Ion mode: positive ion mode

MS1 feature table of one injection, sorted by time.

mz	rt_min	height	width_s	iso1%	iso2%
715.186	5.56	8.1e1	3	36	-
429.158	5.56	3.8e1	3	-	-
557.163	5.57	9.2e1	3	-	-
317.246	5.58	8.2e1	2	-	-
635.281	5.58	8.0e1	4	47	-
666.216	5.58	4.7e1	3	-	-
613.306	5.58	3.6e1	3	-	-
271.189	5.59	6.1e1	4	-	-
497.204	5.61	5.9e1	3	-	-
128.951	5.61	4.8e1	31	-	-
493.136	5.63	5.6e1	5	-	-
741.214	5.64	5.0e1	4	-	-
130.966	5.65	5.3e1	32	-	-
745.204	5.65	2.9e1	3	-	-
563.276	5.66	9.1e1	4	-	-
997.274	5.66	3.0e1	3	-	-
601.302	5.66	2.2e1	3	-	-
429.107	5.67	2.9e1	4	-	-
997.299	5.67	2.7e1	5	69	33
769.202	5.68	3.9e1	5	-	-
589.152	5.69	5.1e1	3	-	-
741.190	5.70	5.6e1	5	-	-
739.192	5.70	3.9e1	3	-	-
660.160	5.70	3.7e1	3	-	-
711.177	5.72	8.2e1	2	-	-
493.126	5.72	6.8e1	4	-	-
671.183	5.72	3.7e1	3	-	-
580.134	5.73	4.1e1	3	-	-
413.036	5.78	9.2e1	3	-	-
253.142	5.78	3.6e1	3	-	-
925.224	5.79	4.3e1	2	-	-
271.190	5.80	5.6e1	2	-	-
186.955	5.80	3.0e1	7	-	-
1310.095	5.82	9.0e1	4	-	-
719.219	5.83	3.8e1	2	-	-
113.964	5.86	6.3e1	107	-	-
141.961	5.86	3.4e1	41	-	-
139.040	5.89	5.4e1	4	-	-
121.027	5.89	3.6e1	3	-	-
233.980	5.89	2.6e1	4	-	-
331.084	5.90	2.5e1	4	-	-
128.948	5.91	3.7e1	6	-	-
789.333	5.91	2.8e1	4	-	-
689.209	5.93	6.5e1	4	-	-
358.135	5.93	4.1e1	3	-	-
527.147	5.94	6.3e1	3	21	-
1023.286	5.94	4.8e1	3	-	-
801.213	5.96	3.5e1	6	-	-
741.200	5.98	4.7e1	3	-	-
130.967	6.00	4.7e1	7	-	-
211.133	6.00	3.0e1	3	-	-
469.109	6.05	6.8e1	4	-	-
631.164	6.05	5.3e1	4	-	-
353.083	6.05	5.2e1	6	-	-
527.156	6.09	6.5e1	4	-	-
331.080	6.09	5.1e1	8	-	-
761.188	6.09	4.4e1	4	-	-
827.268	6.09	3.8e1	3	47	-
671.190	6.11	8.5e1	4	-	-
711.183	6.11	5.9e1	6	-	-
712.199	6.13	2.2e1	5	-	-
509.150	6.14	2.3e1	5	-	-
817.224	6.15	4.9e1	3	-	-
141.956	6.16	2.8e1	9	-	-
186.957	6.18	3.0e1	20	-	-
477.133	6.22	3.0e1	3	-	-
111.985	6.22	2.4e1	13	-	-
823.334	6.22	9.6e1	3	71	-
801.221	6.23	4.8e1	5	-	-
855.333	6.23	2.4e1	3	-	-
643.162	6.24	6.0e1	5	-	-
342.305	6.24	4.2e1	3	-	-
227.027	6.25	2.6e1	4	-	-
287.054	6.29	5.9e1	4	-	-
711.189	6.29	3.6e1	4	-	-
186.956	6.29	3.4e1	18	-	-
179.143	6.32	1.0e2	3	-	-
197.153	6.32	4.7e1	3	-	-
806.323	6.32	3.8e1	5	-	-
433.131	6.32	3.7e1	4	-	-
415.165	6.32	2.7e1	3	-	-
408.258	6.32	2.5e1	3	-	-
683.358	6.33	7.5e1	2	-	-
161.131	6.33	7.1e1	2	-	-
643.367	6.33	3.3e1	3	-	-
422.277	6.33	3.0e1	3	-	-
612.166	6.33	2.5e1	3	-	-
301.249	6.33	9.0e1	4	20	-
613.157	6.33	5.8e1	4	-	-
283.240	6.34	3.5e1	3	-	-
457.108	6.36	6.0e1	4	-	-
515.117	6.36	5.5e1	3	-	-
442.262	6.38	5.5e1	3	-	-
186.960	6.39	2.7e1	6	-	-
556.157	6.40	7.9e1	3	-	-
810.274	6.40	6.9e1	4	49	-
1539.453	6.40	5.8e1	2	77	-
817.194	6.40	5.8e1	3	-	-
743.212	6.40	3.5e1	3	-	-
965.277	6.40	3.0e1	2	-	-
